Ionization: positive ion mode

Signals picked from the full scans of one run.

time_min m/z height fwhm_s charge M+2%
16.27 272.274 7.1e0 13 - -
16.27 572.446 5.1e0 13 - -
16.27 402.299 2.0e0 7 - -
16.29 142.101 1.3e1 20 - -
16.29 186.978 6.1e0 8 - -
16.31 143.960 2.0e1 8 - -
16.31 537.166 1.7e1 7 - -
16.31 184.989 1.2e1 17 - -
16.31 140.998 7.8e0 13 - -
16.31 122.084 3.0e0 7 - -
16.33 103.956 1.0e1 4 - -
16.36 291.249 7.1e0 7 - -
16.36 101.011 5.1e0 7 - -
16.36 336.292 4.1e0 8 - -
16.36 183.963 3.0e0 5 - -
16.38 145.956 9.9e0 9 - -
16.38 120.058 5.1e0 26 - -
16.38 200.180 2.0e0 9 - -
16.41 111.017 1.5e1 15 - -
16.41 612.188 5.1e0 5 - -
16.41 101.504 5.1e0 4 - -
16.41 246.877 3.0e0 8 - -
16.41 272.279 2.0e0 5 - -
16.43 170.094 1.8e1 17 - -
16.43 171.147 1.3e1 7 - -
16.43 295.217 4.1e0 9 - -
16.44 112.016 7.1e0 11 - -
16.44 114.086 4.1e0 5 - -
16.44 428.392 3.0e0 8 - -
16.46 170.101 1.7e1 13 - -
16.46 115.964 1.0e1 15 - -
16.51 112.111 3.0e0 8 - -
16.51 151.093 2.0e0 9 - -
16.53 282.289 1.0e1 10 - -
16.53 146.983 9.0e0 19 - -
16.53 136.019 5.1e0 7 - -
16.53 108.079 4.1e0 8 - -
16.55 103.959 1.5e1 11 - -
16.55 352.306 6.1e0 8 - -
16.55 655.286 3.0e0 7 - -
16.56 170.094 1.4e1 7 - -
16.56 228.190 6.1e0 6 - -
16.56 115.967 5.1e0 6 - -
16.56 172.987 2.0e0 6 - -
16.58 105.965 5.1e0 7 - -
16.60 106.906 7.1e0 17 - -
16.61 144.983 1.8e1 18 - -
16.61 102.071 1.4e1 12 - -
16.61 187.125 5.1e0 11 - -
16.67 106.910 5.1e0 6 - -
16.67 570.463 3.0e0 8 - -
16.68 149.021 1.7e1 7 - -
16.68 102.128 1.5e1 23 - -
16.68 279.156 1.1e1 5 - -
16.68 101.971 3.0e0 5 - -
16.72 100.504 8.1e0 7 - -
16.72 925.287 4.1e0 8 - -
16.72 172.991 3.0e0 6 - -
16.73 136.024 7.1e0 15 - -
16.77 102.129 1.5e1 7 - -
16.78 613.186 1.4e1 8 - -
16.80 103.959 1.0e1 15 - -
16.82 100.508 1.0e1 7 - -
16.82 124.088 7.1e0 16 - -
16.87 144.981 1.5e1 6 - -
16.87 143.958 7.1e0 11 - -
16.89 108.905 5.1e0 12 - -
16.94 142.101 1.2e1 10 - -
16.97 106.907 5.1e0 10 - -
16.97 112.083 3.0e0 11 - -
17.02 193.164 8.2e0 5 - -
17.06 146.983 1.2e1 6 - -
17.06 105.957 7.1e0 13 - -
17.07 103.957 1.3e1 14 - -
17.07 410.338 4.1e0 6 - -
17.09 440.357 9.1e0 9 - -
17.09 171.149 8.1e0 18 - -
17.09 103.130 4.1e0 9 - -
17.11 108.904 7.1e0 8 - -
17.12 144.985 1.9e1 9 - -
17.12 147.934 1.9e1 19 - -
17.12 352.307 4.3e0 5 - -
17.18 102.127 2.0e1 26 - -
17.18 144.982 2.0e1 7 - -
17.18 170.101 5.3e0 9 - -
17.23 106.907 8.1e0 10 - -
17.24 124.082 6.0e0 5 - -
17.24 243.884 3.0e0 4 - -
17.29 114.092 3.2e0 5 - -
17.31 102.129 1.7e1 9 - -
17.35 610.165 3.0e0 8 - -
17.36 130.158 3.0e0 9 - -
17.43 217.107 3.0e0 9 - -
17.45 526.418 4.1e0 5 - -
17.46 440.360 5.1e0 14 - -
17.46 100.508 3.0e0 16 - -
17.48 149.932 1.8e1 15 - -
17.50 149.022 3.0e0 8 - -
17.52 684.196 1.3e1 13 - -
17.52 142.091 5.1e0 6 - -
17.53 129.059 2.0e0 4 - -
17.55 171.152 6.1e0 14 - -
17.57 228.187 4.1e0 8 - -
17.58 103.956 1.0e1 8 - -
17.58 146.981 8.9e0 6 - -
17.58 140.106 5.1e0 6 - -
17.60 111.092 6.1e0 8 - -
17.62 144.985 1.3e1 24 - -
17.62 120.060 7.2e0 7 - -
17.63 158.152 6.1e0 5 - -
17.67 147.931 1.3e1 4 - -
17.69 229.141 9.1e0 5 - -
17.69 128.954 4.1e0 8 - -
17.72 401.285 1.7e1 9 - -
17.72 445.310 1.5e1 7 - -
17.72 685.196 6.1e0 9 - -
17.72 106.911 5.1e0 5 - -
17.72 118.041 5.1e0 4 - -
17.72 454.375 5.1e0 7 - -
17.72 270.983 3.0e0 4 - -
17.75 582.869 1.9e1 3 - -
17.75 468.400 3.0e0 6 - -
17.77 124.087 7.9e0 11 - -
17.77 552.855 5.1e0 4 - -
17.89 217.868 1.5e1 9 - -
17.91 110.018 1.6e1 7 - -
17.94 236.942 1.5e1 7 - -
17.96 293.873 1.8e1 9 - -
17.96 239.377 9.1e0 9 - -
17.97 487.700 1.9e1 9 - -
17.97 511.688 1.8e1 8 - -
17.97 127.457 1.3e1 7 - -
17.99 142.998 1.8e1 7 - -
17.99 518.674 1.6e1 6 - -
17.99 681.559 1.5e1 12 - -
18.01 524.679 2.1e1 9 - -
18.01 636.616 2.0e1 10 - -
18.01 153.959 1.5e1 12 - -
18.01 657.581 1.4e1 11 - -
18.01 711.544 1.4e1 8 - -
18.01 747.522 1.3e1 9 - -
18.03 289.822 2.0e1 7 - -
18.03 643.606 1.7e1 7 - -
18.03 780.506 1.3e1 5 - -
18.03 739.500 1.1e1 15 - -
18.04 786.478 1.3e1 7 - -
18.06 421.773 1.7e1 7 - -
18.06 570.660 1.4e1 8 - -
18.06 788.482 1.4e1 11 - -
18.06 809.466 1.3e1 7 - -
18.06 751.503 1.1e1 9 - -
18.06 736.517 1.1e1 6 - -
18.08 518.669 1.9e1 8 - -
18.08 236.938 1.4e1 12 - -
18.08 807.470 1.2e1 9 - -
18.09 551.645 1.5e1 9 - -
18.09 740.512 1.4e1 10 - -
18.09 790.449 1.0e1 9 - -
18.11 591.651 1.7e1 7 - -
18.11 290.823 1.2e1 9 - -
18.13 163.938 1.6e1 9 - -
18.14 111.972 1.8e1 6 - -
18.14 437.761 1.8e1 8 - -
18.18 542.655 1.7e1 12 - -
18.18 638.602 1.3e1 7 - -
18.20 409.753 1.6e1 7 - -
18.20 111.019 1.0e1 4 - -
18.21 101.942 7.1e0 6 - -
18.23 386.848 1.1e1 7 - -
18.23 770.510 7.1e0 9 - -
18.25 435.766 1.3e1 9 - -
18.25 662.588 8.1e0 11 - -
18.25 195.909 8.1e0 9 - -
18.26 125.968 1.6e1 7 - -
18.26 660.585 5.4e0 5 - -
18.28 382.847 1.9e1 9 - -
18.28 330.842 1.9e1 10 - -
18.28 630.582 1.1e1 12 - -
18.30 126.968 1.3e1 11 - -
18.31 445.763 1.4e1 5 - -
18.31 326.861 1.1e1 13 - -
18.33 156.966 2.0e1 9 - -
18.33 409.745 1.2e1 8 - -
18.35 329.859 9.6e0 8 - -
18.35 688.571 4.1e0 7 - -
18.37 446.770 1.9e1 6 - -
18.37 385.848 1.5e1 11 - -
18.37 155.004 1.3e1 9 - -
18.37 450.754 1.3e1 6 - -
18.38 448.758 1.4e1 8 - -
18.38 281.048 7.1e0 8 - -
18.40 442.758 1.5e1 8 - -
18.40 625.595 1.2e1 9 - -
18.42 138.975 1.7e1 13 - -
18.42 236.940 9.1e0 24 - -
18.43 379.825 1.4e1 10 - -
18.43 436.750 1.2e1 16 - -
18.45 550.652 1.0e1 13 - -
18.47 144.963 1.2e1 16 - -
18.48 300.862 1.7e1 16 - -
